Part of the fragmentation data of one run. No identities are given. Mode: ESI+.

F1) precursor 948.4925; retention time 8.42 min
#Ion m/z	int
812.514	999
813.520	481
814.535	169
812.396	154
185.988	143
813.426	103
146.979	98
815.525	91
226.951	86
528.270	86
753.587	86
780.540	84
781.537	73
184.073	71
814.419	71
814.475	68
319.071	65
721.481	64
831.597	63
812.317	61
597.474	60
592.815	60
311.121	59
311.198	57
599.485	57
598.496	56
814.379	56
329.246	55

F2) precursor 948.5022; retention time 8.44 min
#Ion m/z	int
812.509	999
813.505	451
146.978	211
167.979	196
780.550	178
814.508	159
184.078	132
753.596	106
721.464	100
812.326	96
745.492	91
598.464	86
528.246	82
325.011	77
597.474	76
200.953	71
781.566	69
404.916	69
621.476	64
782.577	63
754.533	61
186.074	58
226.063	55
762.483	55
394.881	50
647.484	50
411.124	49
326.055	48

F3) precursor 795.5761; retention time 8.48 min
#Ion m/z	int
184.072	999
164.008	514
146.982	294
650.515	262
651.527	249
120.966	247
653.554	150
652.534	145
748.497	132
185.075	115
791.540	106
629.554	100
792.543	98
755.484	87
628.551	86
749.491	86
341.301	84
621.492	81
721.481	72
464.221	72
654.549	67
622.477	67
597.492	56
780.532	56
793.543	54
649.527	50
342.301	49
781.551	49

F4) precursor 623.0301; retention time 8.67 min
#Ion m/z	int
540.008	999
623.029	831
477.988	459
558.025	291
475.980	240
331.946	228
413.977	202
455.999	179
393.952	178
477.931	123
416.977	99
541.008	99
455.963	96
415.962	91
287.950	89
216.926	86
559.017	83
351.944	81
290.925	79
244.930	74
245.932	74
494.008	72
269.884	68
264.266	64
272.932	63
191.959	55
457.948	55
289.943	55

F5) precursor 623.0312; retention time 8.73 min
#Ion m/z	int
623.037	999
540.005	819
558.009	357
477.993	331
475.994	318
455.990	303
393.975	288
415.977	210
331.951	199
539.943	189
413.966	171
391.963	142
351.958	135
333.932	122
559.026	122
123.995	118
541.007	117
353.950	110
158.965	106
478.979	104
416.955	93
289.944	91
226.940	85
216.915	78
290.923	78
371.972	77
456.975	75
309.949	71

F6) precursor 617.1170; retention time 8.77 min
#Ion m/z	int
617.119	999
225.043	109
226.040	99
200.954	65
216.910	65
223.067	65
218.913	61
558.023	55

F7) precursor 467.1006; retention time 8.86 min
#Ion m/z	int
467.101	999
200.953	79
135.005	65
226.045	61
329.158	58
196.170	48
189.010	48

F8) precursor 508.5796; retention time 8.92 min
#Ion m/z	int
508.584	999
264.268	167
264.221	52
284.356	51
256.309	47
284.323	38
135.001	33
282.283	31
184.892	31
252.269	31
140.073	30
107.963	29
216.906	28
285.328	27
506.317	26
198.124	25

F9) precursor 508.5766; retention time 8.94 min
#Ion m/z	int
508.579	999
264.268	204
282.284	67
256.301	56
265.272	38
252.277	32
284.338	30
264.204	26
135.007	21
253.273	20
236.245	18
95.080	17
162.048	17
389.195	17
216.917	16

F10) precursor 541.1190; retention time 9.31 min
#Ion m/z	int
541.117	999
301.058	23
200.953	13
299.059	12
167.053	10
135.001	9
300.056	8
302.058	7
346.966	5

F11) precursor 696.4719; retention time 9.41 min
#Ion m/z	int
560.497	999
561.501	368
226.950	121
562.503	53
200.950	47
216.920	46
158.962	39
218.920	34
560.318	23
562.436	18
420.882	17
562.395	14
270.970	13
473.305	13
108.076	13
331.225	12
217.924	12
190.962	12

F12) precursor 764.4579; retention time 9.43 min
#Ion m/z	int
158.963	999
226.950	856
184.072	356
560.503	332
164.006	258
625.515	201
603.537	196
216.923	194
723.475	120
218.921	116
627.530	111
561.495	106
762.489	100
626.528	77
341.307	75
341.274	65
200.918	62
120.952	60
162.051	60
200.948	58
134.998	56
439.213	55
604.530	54
624.512	53
625.412	51
352.883	48
336.921	48
623.501	48

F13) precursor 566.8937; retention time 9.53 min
#Ion m/z	int
226.952	999
158.965	929
244.968	74
284.281	66
134.996	62
247.176	54
512.363	52
177.011	48

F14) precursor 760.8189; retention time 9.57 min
#Ion m/z	int
184.073	999
226.948	351
216.924	179
355.070	145
299.062	99
185.072	70
200.954	67
352.894	65
218.921	60
223.059	56
158.967	43
371.107	43
373.077	35
225.039	34
362.929	29
285.003	29
185.051	25
356.061	25
420.837	24
621.480	24
120.966	23
758.294	23
303.012	23
374.077	22
691.515	22
158.944	22
357.033	22
420.894	22

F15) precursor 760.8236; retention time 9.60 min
#Ion m/z	int
184.073	999
226.950	307
216.924	270
218.919	121
420.880	78
352.891	62
158.963	61
355.062	54
299.062	53
354.880	42
185.081	40
356.071	33
360.026	33
223.058	32
362.920	32
286.977	30
294.924	29
125.004	28
285.011	27
301.062	25
359.023	23
158.929	23
224.065	22
225.053	22
109.105	21
284.918	21
429.115	21
167.974	20

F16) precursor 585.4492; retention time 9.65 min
#Ion m/z	int
585.448	999
226.951	177
216.916	126
529.391	82
176.064	77
158.969	69
135.003	58
270.974	58
244.984	51
244.944	51
530.395	46
200.946	42
132.987	41
300.021	35

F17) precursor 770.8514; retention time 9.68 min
#Ion m/z	int
226.950	999
158.962	211
200.953	144
184.072	130
362.915	127
731.507	105
164.008	96
294.936	95
341.302	89
627.542	82
270.964	77
227.951	67
216.921	66
633.520	58
431.921	53
341.260	47
160.035	45
352.885	45
430.914	44
120.964	40
134.996	40
184.043	40
202.994	38
463.197	37
336.916	36
117.064	34
267.289	33
585.487	33

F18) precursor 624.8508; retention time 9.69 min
#Ion m/z	int
622.028	999
226.949	519
216.923	421
623.024	228
158.963	210
621.962	188
540.004	184
477.999	119
455.985	76
393.958	68
200.951	65
558.024	56
353.957	52
622.928	49
331.961	46
541.009	41
457.973	39
557.968	39
218.919	37
224.982	33
352.960	30
621.868	30
560.494	29
162.994	28
388.858	28

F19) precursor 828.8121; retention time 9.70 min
#Ion m/z	int
226.950	999
216.920	641
352.891	327
158.963	279
420.884	164
354.897	116
294.933	113
284.922	95
146.980	92
648.509	90
362.915	81
488.817	80
422.862	76
184.071	74
763.508	70
227.950	64
218.924	61
218.901	58
430.895	58
200.957	54
142.930	54
234.955	53
270.980	52
369.195	52
762.493	51
176.984	50
498.807	48
475.311	47

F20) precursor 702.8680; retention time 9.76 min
#Ion m/z	int
226.950	999
184.074	566
158.962	219
362.917	61
200.958	44
218.923	40
374.844	40
430.914	40
294.939	39
227.956	39
226.893	38
158.915	30
200.930	28
185.071	27
227.924	27
135.004	26
347.790	24
216.929	24
363.917	24
238.938	23

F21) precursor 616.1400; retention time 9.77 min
#Ion m/z	int
616.142	999
357.066	291
358.066	234
239.095	198
287.005	185
241.092	170
356.073	168
301.058	166
167.056	160
359.063	149
299.061	137
240.096	115
168.057	114
420.991	111
285.011	107
286.010	96
355.068	96
421.993	85
300.060	78
242.092	74
216.923	72
305.018	70
302.049	66
226.949	65
303.045	53
288.004	51
169.050	44
418.034	39

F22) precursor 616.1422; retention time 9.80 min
#Ion m/z	int
616.142	999
357.068	277
358.064	260
241.090	214
301.059	178
167.055	176
239.094	173
287.005	160
356.071	133
359.060	131
302.060	120
285.005	115
300.061	115
421.995	113
240.092	105
355.066	103
169.051	102
299.061	94
420.996	91
286.013	88
242.093	67
305.016	59
288.012	58
289.001	54
303.020	53
216.920	48
168.057	47
376.085	45

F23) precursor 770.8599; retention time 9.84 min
#Ion m/z	int
226.951	999
158.965	173
184.074	155
362.927	146
164.007	79
627.536	77
430.911	76
731.514	61
227.954	59
294.938	59
216.923	52
200.936	47
633.525	39
200.957	38
731.483	37
241.079	36
611.524	35
108.087	34
686.453	33
270.972	33
107.086	32
439.209	32
294.913	31
341.301	30
97.068	28
201.156	28
342.311	28
626.513	27

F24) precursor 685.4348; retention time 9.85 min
#Ion m/z	int
685.435	999

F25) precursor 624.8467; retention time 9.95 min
#Ion m/z	int
622.027	999
226.951	498
216.919	303
539.991	212
158.967	181
623.027	166
477.988	119
539.927	108
200.948	106
621.909	91
455.978	87
540.999	77
393.964	68
415.966	64
218.914	60
285.922	55
217.907	48
352.894	48
227.958	45
158.919	41
475.979	41
216.858	38
411.970	38
416.944	37
622.929	36
333.951	35
355.063	34
349.953	33

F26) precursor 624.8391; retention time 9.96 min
#Ion m/z	int
622.024	999
226.950	521
158.963	393
216.917	352
623.033	216
540.001	200
218.917	118
622.988	111
200.952	85
477.999	84
393.950	67
621.825	65
416.977	59
457.988	59
455.967	59
149.004	56
415.949	54
294.940	52
475.996	50
558.002	46
416.946	46
539.938	45
162.051	44
395.957	43
282.982	41
269.919	41
265.890	40
289.954	39

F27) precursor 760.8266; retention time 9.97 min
#Ion m/z	int
184.071	999
226.949	860
216.922	336
200.952	125
218.922	108
352.893	94
420.885	92
158.961	91
135.001	88
362.926	78
270.986	66
284.908	61
353.901	59
294.913	45
430.905	41
185.068	40
354.961	40
622.466	36
621.464	33
184.007	32
244.978	30
183.051	29
463.221	29
758.532	29
457.864	28
623.375	28
101.079	27
219.925	27

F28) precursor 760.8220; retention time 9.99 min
#Ion m/z	int
184.072	999
226.948	647
216.922	473
218.922	185
352.896	157
158.965	120
362.917	99
184.022	83
164.007	77
200.951	70
227.954	68
185.079	60
294.937	53
101.075	51
158.943	48
354.886	46
216.879	40
284.904	35
294.911	34
176.054	33
132.986	30
312.030	29
600.523	28
156.980	27
439.197	27
445.807	27
216.863	26
423.275	26

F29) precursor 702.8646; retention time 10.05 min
#Ion m/z	int
226.951	999
158.965	298
184.073	197
362.930	67
227.953	48
362.901	48
216.921	40
294.947	39
430.920	31
294.917	30
362.861	28
339.292	27
135.001	26
159.965	22
301.206	22
340.288	21
176.074	19
479.071	19
200.947	18
150.928	18
435.177	18
158.932	17
508.940	17

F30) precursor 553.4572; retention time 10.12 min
#Ion m/z	int
553.452	999
550.620	348
296.325	214
216.923	211
226.949	183
158.968	152
551.637	150
551.605	139
297.337	128
148.936	93
550.545	81
421.225	62
268.982	55
534.595	54
172.026	52
132.985	51

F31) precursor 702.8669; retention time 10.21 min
#Ion m/z	int
226.952	999
158.965	293
184.072	123
362.928	75
294.941	68
227.944	65
226.899	46
135.002	41
430.913	33
185.069	24
200.963	23
296.988	20
159.981	19
218.924	19
333.910	16
332.913	16

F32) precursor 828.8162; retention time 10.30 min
#Ion m/z	int
226.950	999
216.923	302
158.964	234
352.896	214
430.908	164
362.921	162
420.880	140
218.919	137
146.984	134
420.838	128
270.976	115
294.943	98
135.003	97
216.876	69
354.854	69
488.874	69
336.923	68
422.883	63
353.892	61
420.786	61
404.910	60
315.006	58
268.966	56
284.897	56
306.997	50
185.070	50
352.848	49
624.809	49

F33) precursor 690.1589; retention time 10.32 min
#Ion m/z	int
690.161	999
216.922	295
361.024	293
226.948	271
431.090	175
360.026	162
359.027	136
158.963	120
241.093	108
239.093	100
362.024	96
352.902	93
358.063	91
225.045	85
240.098	79
357.072	79
169.049	73
363.022	72
299.055	69
227.041	62
356.070	62
226.043	58
430.084	57
167.053	57
228.046	54
294.937	52
200.952	51
286.006	50

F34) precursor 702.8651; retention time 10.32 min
#Ion m/z	int
226.950	999
158.964	351
184.070	159
362.925	71
294.936	47
430.925	22
159.968	19
135.001	18
184.036	17
227.956	17
200.952	16
295.082	16
500.824	15
226.866	15
421.216	14
162.063	13
158.925	13
370.174	13
339.250	13
229.002	13
294.879	13

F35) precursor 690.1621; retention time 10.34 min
#Ion m/z	int
690.162	999
226.952	607
216.923	308
361.024	248
158.966	182
360.021	162
359.026	150
362.024	135
239.098	128
200.953	99
357.075	95
225.044	92
352.892	91
431.090	90
169.056	89
241.083	82
270.977	79
242.087	76
363.017	69
218.923	65
167.057	64
168.054	64
240.096	62
356.066	58
433.076	55
366.899	55
226.044	54
358.063	47

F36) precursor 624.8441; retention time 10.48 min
#Ion m/z	int
622.032	999
226.950	574
216.923	490
158.966	321
623.037	312
539.997	293
218.917	188
477.988	116
476.000	88
455.978	83
200.950	82
421.235	77
539.929	62
216.879	56
557.992	55
393.972	51
349.832	49
413.973	47
135.008	46
475.966	46
540.969	45
162.051	45
477.958	45
198.944	42
621.868	42
289.945	41
373.968	41
228.964	38

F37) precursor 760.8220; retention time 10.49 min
#Ion m/z	int
184.071	999
226.950	898
216.921	349
352.902	219
218.918	158
200.953	155
270.982	116
158.959	112
362.922	106
420.873	100
294.941	97
227.953	92
185.075	70
621.504	57
164.006	57
284.917	57
488.872	56
146.979	55
336.916	54
272.029	53
120.973	44
758.568	42
135.001	40
186.080	39
422.893	39
285.926	38
105.082	36
446.856	36

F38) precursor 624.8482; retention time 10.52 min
#Ion m/z	int
622.027	999
226.950	445
158.961	275
216.916	238
623.033	159
540.004	155
200.950	153
621.941	118
477.982	109
218.920	94
393.974	69
622.989	68
135.004	60
331.963	56
218.889	49
125.987	44
476.002	44
285.953	38
558.028	38
120.000	36
557.985	36
246.903	34
608.606	32
294.935	31
456.002	30
415.979	29
270.975	28
557.931	28

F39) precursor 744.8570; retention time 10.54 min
#Ion m/z	int
200.952	999
270.975	749
135.003	358
226.948	351
336.922	195
268.939	149
603.539	129
158.961	118
184.076	112
404.925	94
601.458	91
216.918	88
605.485	82
134.016	80
268.963	77
430.922	77
202.970	72
600.476	64
406.927	61
269.991	61
226.895	54
603.440	54
271.976	53
336.986	53
149.129	52
338.953	52
542.901	52
356.776	50

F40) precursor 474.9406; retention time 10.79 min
#Ion m/z	int
135.001	999
200.944	151
270.969	146
132.991	81
136.005	72
134.019	58
132.974	57
203.018	52

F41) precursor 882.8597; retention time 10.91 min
#Ion m/z	int
270.976	999
226.951	660
158.962	267
135.002	152
362.941	149
406.942	142
472.910	139
474.949	133
336.898	109
336.931	107
430.910	93
268.973	90
404.915	87
406.904	87
216.913	81
200.949	75
812.544	69
338.953	68
226.911	61
404.867	61
681.260	60
406.875	57
432.107	52
799.877	52
259.012	51

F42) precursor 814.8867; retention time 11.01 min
#Ion m/z	int
270.976	999
200.950	378
226.947	344
135.002	254
184.072	121
158.968	106
362.935	101
336.920	92
294.933	82
271.981	78
337.996	66
420.892	64
185.991	63
274.967	58
202.990	57
474.897	51
338.955	51
812.530	50
444.862	49
811.531	49
430.915	49
474.940	48
243.095	47
262.935	47
236.155	46
475.933	46
512.906	46
298.915	45

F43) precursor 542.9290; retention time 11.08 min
#Ion m/z	int
135.003	999
200.954	454
158.961	147
136.005	144
270.979	138
204.998	82
202.995	76
270.931	65
342.059	61
226.954	56
215.961	51
202.956	47
256.264	47
158.021	46

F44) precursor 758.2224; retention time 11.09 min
#Ion m/z	int
299.060	999
359.028	714
167.053	524
226.951	496
239.091	452
184.071	397
225.042	395
216.926	304
415.031	290
429.080	277
355.062	259
300.057	249
301.060	207
360.026	184
240.099	143
344.977	142
281.048	130
362.920	129
200.949	129
503.107	125
356.064	124
361.025	114
430.091	110
505.105	109
226.043	104
158.964	97
285.011	86
280.990	85

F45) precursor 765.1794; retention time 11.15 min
#Ion m/z	int
763.171	999
765.180	882
226.950	681
158.959	295
134.999	133
200.950	133
164.010	124
302.062	119
763.055	107
433.089	104
239.092	103
359.022	103
417.025	103
301.048	102
360.040	95
603.482	93
216.921	93
314.029	88
361.025	87
184.058	84
167.061	83
300.065	80
169.047	78
284.992	78
299.062	76
218.917	75
289.001	75
270.981	71

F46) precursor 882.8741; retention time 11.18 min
#Ion m/z	int
270.976	999
226.952	418
135.004	332
336.928	299
406.952	291
200.951	245
474.953	193
362.908	124
635.616	117
430.896	116
430.870	101
158.962	92
446.945	89
228.951	81
472.867	80
340.030	79
243.938	74
312.047	73
271.983	70
341.024	70
474.891	68
299.132	64
216.929	63
268.936	62
296.939	61
162.048	60
813.495	58
430.938	57

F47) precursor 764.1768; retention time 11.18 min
#Ion m/z	int
226.950	999
764.183	565
299.068	159
270.977	155
216.926	147
184.077	136
158.966	123
218.919	93
225.039	92
226.048	89
415.232	83
200.952	80
356.061	80
354.904	74
301.014	73
431.070	73
359.021	72
285.010	71
338.971	68
301.051	66
418.025	65
419.032	64
164.008	63
240.098	63
304.049	63
269.985	59
222.086	58
361.011	57

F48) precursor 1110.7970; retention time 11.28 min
#Ion m/z	int
226.953	999
430.915	725
362.927	687
498.907	501
566.889	335
634.875	247
770.840	203
702.858	169
432.918	134
294.920	109
294.946	78
227.959	72
838.863	71
158.967	67
270.973	67
433.948	67
542.927	66
310.970	64
362.861	63
566.824	59
311.017	58
567.898	58
420.879	54
490.878	54
634.818	54
243.901	53
302.942	53
806.566	52

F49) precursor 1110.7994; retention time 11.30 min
#Ion m/z	int
226.950	999
430.907	743
362.928	545
566.893	363
498.911	263
294.938	189
634.876	177
566.858	174
770.823	139
702.871	134
498.858	126
430.841	107
158.960	83
270.978	83
430.803	79
906.844	72
363.914	67
159.969	65
134.998	65
314.040	62
226.911	60
294.908	60
200.943	58
372.205	55
193.003	53
337.123	53
414.953	53
702.790	53

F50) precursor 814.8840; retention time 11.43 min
#Ion m/z	int
270.977	999
226.954	431
200.955	354
135.001	232
406.952	146
158.965	134
474.932	115
362.918	111
226.925	108
294.937	93
404.882	83
336.936	81
675.512	73
269.979	68
812.526	66
242.992	60
676.576	56
410.985	55
271.973	54
408.898	53
150.102	51
622.481	51
652.534	51

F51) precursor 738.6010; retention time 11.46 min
#Ion m/z	int
670.610	999
671.610	537
226.949	215
672.601	96
134.999	84
671.490	79
362.910	47
670.437	45
158.963	45
430.916	44
227.959	43
294.937	41
335.225	38
216.903	35
159.961	34
283.169	34
176.062	31
226.885	30
135.029	28

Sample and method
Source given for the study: animalia
Mass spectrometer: maXis
Preparation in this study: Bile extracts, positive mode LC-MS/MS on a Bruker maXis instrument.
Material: bile
Method: positive mode LC-MS/MS, maXis
Study: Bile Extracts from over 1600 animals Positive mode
